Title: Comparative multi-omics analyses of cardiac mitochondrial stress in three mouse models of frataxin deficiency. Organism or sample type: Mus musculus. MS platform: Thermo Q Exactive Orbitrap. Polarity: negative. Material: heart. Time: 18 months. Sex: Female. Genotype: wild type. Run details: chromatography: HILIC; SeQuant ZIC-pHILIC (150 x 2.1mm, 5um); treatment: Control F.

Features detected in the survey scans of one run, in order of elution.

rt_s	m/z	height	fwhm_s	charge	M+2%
903	119.039	1.9e4	34	-	-
903	193.062	1.7e4	179	-	-
903	138.039	1.6e4	39	-	-
903	117.024	1.6e4	21	-	-
905	273.010	1.1e5	22	1	16
905	167.035	5.8e4	408	-	-
905	332.960	4.6e4	21	-	-
905	152.046	4.5e4	150	-	-
905	191.034	3.9e4	35	-	-
905	200.056	1.7e4	170	-	-
905	342.143	1.5e4	14	-	-
905	84.991	1.5e4	26	-	-
906	304.188	9.3e4	23	1	-
906	190.949	3.6e4	22	-	-
906	198.077	1.8e4	118	-	-
907	230.151	4.3e4	23	-	-
907	191.031	3.3e4	26	-	-
907	150.001	3.2e4	155	-	-
908	304.061	4.3e4	17	-	-
908	191.005	2.2e4	16	-	-
908	144.038	2.1e4	80	-	-
908	235.046	1.7e4	26	-	-
908	193.050	1.5e4	38	-	-
911	191.046	2.0e4	67	-	-
911	113.027	1.5e4	37	-	-
912	114.936	6.9e4	12	-	-
912	100.012	1.9e4	176	-	-
912	205.025	1.8e4	204	-	-
912	169.025	1.7e4	178	-	-
912	211.134	1.7e4	58	-	-
914	338.988	7.1e4	64	-	-
915	284.268	1.7e4	30	-	-
916	197.045	2.2e4	172	-	-
916	191.091	1.7e4	13	-	-
916	206.004	1.6e4	75	-	-
916	117.024	1.4e4	9	-	-
918	202.026	2.7e4	259	-	-
918	115.023	2.3e4	256	-	-
918	485.199	1.5e4	12	-	-
919	484.049	1.3e5	17	1	-
919	422.088	7.7e4	14	-	-
919	582.027	4.2e4	13	-	-
919	560.044	3.8e4	14	-	-
919	128.040	1.5e4	16	-	-
919	506.030	1.5e4	9	-	-
920	114.030	2.3e4	29	-	-
920	186.041	1.8e4	89	-	-
922	394.906	1.8e4	37	-	-
922	213.067	1.8e4	35	-	-
922	119.039	1.5e4	14	-	-
923	150.056	6.6e4	384	-	-
923	135.031	5.3e4	22	-	-
923	121.041	3.2e4	93	-	-
923	163.061	1.9e4	150	-	-
923	219.007	1.7e4	21	-	-
924	238.981	1.9e4	54	-	-
925	177.032	3.8e4	55	-	-
927	196.895	2.1e4	26	-	-
927	276.941	1.9e4	16	-	-
928	135.031	5.0e4	121	-	-
928	190.026	2.3e4	121	-	-
929	164.957	3.0e4	170	-	-
931	154.966	6.5e4	20	-	-
931	323.146	2.9e4	20	-	-
931	112.982	1.5e4	29	-	-
933	116.983	4.8e4	33	-	-
933	143.991	1.7e4	24	-	-
933	187.061	1.6e4	35	-	-
933	206.046	1.5e4	46	-	-
935	282.958	2.6e4	37	-	-
935	193.050	1.6e4	38	-	-
936	177.032	3.4e4	50	-	-
937	119.039	1.5e4	24	-	-
939	270.102	5.9e4	287	-	-
939	183.066	2.3e4	176	-	-
940	148.023	2.4e4	188	-	-
940	312.904	1.9e4	38	-	-
940	284.268	1.5e4	22	-	-
943	119.025	2.1e4	79	-	-
943	181.947	2.1e4	149	-	-
943	128.040	1.6e4	10	-	-
944	227.101	7.8e4	26	-	-
944	347.060	2.7e4	28	-	-
944	313.186	2.2e4	16	-	-
944	385.016	2.1e4	21	-	-
944	287.110	1.7e4	18	-	-
944	125.900	1.5e4	18	-	-
944	185.155	1.5e4	22	-	-
945	114.936	6.9e4	32	-	-
945	104.043	2.4e4	285	-	-
947	265.057	7.0e4	24	-	-
947	203.057	4.0e4	22	-	-
947	119.039	1.8e4	43	-	-
948	98.967	4.0e4	184	-	-
948	168.005	2.1e4	119	-	-
948	137.987	1.8e4	52	-	-
948	128.040	1.8e4	5	-	-
948	209.030	1.8e4	37	-	-
948	213.186	1.6e4	34	-	-
948	112.990	1.6e4	29	-	-
948	125.061	1.4e4	24	-	-
949	156.005	5.2e4	96	-	-
949	208.935	2.0e4	52	-	-
949	115.921	1.4e4	8	-	-
950	237.124	3.5e4	176	-	-
950	303.088	2.4e4	21	-	-
950	171.041	1.6e4	25	-	-
950	601.009	1.5e4	14	-	-
952	146.095	1.8e4	20	-	-
952	163.999	1.5e4	12	-	-
953	154.928	4.1e4	170	-	-
953	162.893	2.4e4	26	-	-
953	330.552	2.1e4	7	-	-
953	238.870	1.9e4	32	-	-
953	230.076	1.7e4	20	-	-
954	579.027	7.6e4	14	1	-
954	177.032	3.6e4	39	-	-
954	289.010	3.0e4	18	-	-
954	130.061	2.7e4	73	-	-
956	149.989	1.7e4	47	-	-
957	167.071	1.5e4	25	-	-
958	149.061	6.5e4	412	-	-
958	240.871	2.7e4	34	-	-
958	119.024	2.2e4	55	-	-
958	146.036	1.5e4	50	-	-
961	128.040	1.6e4	27	-	-
962	237.871	1.9e4	33	-	-
965	177.055	1.6e4	166	-	-
965	238.981	1.4e4	22	-	-
966	133.041	3.4e4	185	-	-
966	180.041	1.7e4	78	-	-
968	191.046	1.5e4	10	-	-
969	118.030	2.2e4	240	-	-
970	114.936	6.9e4	102	-	-
970	175.040	1.8e4	157	-	-
970	168.041	1.6e4	33	-	-
972	154.026	3.7e4	71	-	-
972	170.082	1.8e4	227	-	-
973	164.028	2.6e4	144	-	-
973	111.045	2.4e4	287	-	-
973	175.061	1.8e4	163	-	-
973	119.039	1.6e4	47	-	-
974	241.092	2.6e4	27	-	-
974	235.953	2.0e4	62	-	-
974	205.072	1.8e4	129	-	-
974	143.054	1.7e4	121	-	-
977	131.082	1.5e5	25	-	-
977	92.034	2.5e4	235	-	-
977	331.094	2.4e4	24	-	-
977	114.003	2.2e4	258	-	-
977	391.040	2.1e4	24	-	-
977	171.041	1.6e4	21	-	-
977	132.057	1.6e4	39	-	-
977	199.061	1.6e4	18	-	-
978	255.107	1.5e5	26	-	-
978	271.081	7.4e4	25	-	-
978	293.063	6.8e4	26	-	-
978	231.063	3.8e4	25	-	-
978	337.111	3.1e4	25	-	-
978	156.078	1.8e4	20	-	-
978	169.098	1.7e4	137	-	-
978	258.082	1.7e4	20	-	-
979	209.081	3.7e4	25	-	-
979	369.198	2.5e4	18	-	-
979	347.216	2.4e4	17	-	-
979	375.066	2.1e4	31	-	-
981	108.045	7.3e4	296	-	-
981	161.024	4.5e4	250	-	-
981	152.072	2.2e4	280	-	-
981	213.026	1.9e4	176	-	-
981	157.033	1.4e4	59	-	-
981	211.134	1.4e4	13	-	-
982	154.087	5.3e4	360	-	-
982	172.958	2.6e4	116	-	-
982	174.102	2.6e4	29	-	-
982	160.061	1.8e4	90	-	-
982	256.111	1.6e4	10	-	-
982	97.041	1.6e4	49	-	-
982	128.040	1.5e4	16	-	-
983	112.990	1.6e4	18	-	-
983	225.062	1.6e4	95	-	-
985	129.030	4.8e4	357	-	-
985	193.050	1.5e4	25	-	-
985	327.114	1.5e4	41	-	-
985	83.014	1.4e4	72	-	-
986	406.902	1.7e4	40	-	-
987	239.140	2.0e4	219	-	-
987	156.001	1.6e4	74	-	-
987	122.061	1.6e4	25	-	-
987	140.072	1.6e4	99	-	-
988	206.046	1.6e4	14	-	-
991	130.061	2.8e4	29	-	-
992	130.042	4.5e4	24	-	-
992	112.988	4.4e4	4	-	-
992	128.018	2.2e4	258	-	-
994	171.041	1.6e4	68	-	-
995	187.015	1.6e4	21	-	-
996	162.983	1.6e4	54	-	-
996	113.027	1.5e4	62	-	-
998	195.906	1.4e5	79	-	-
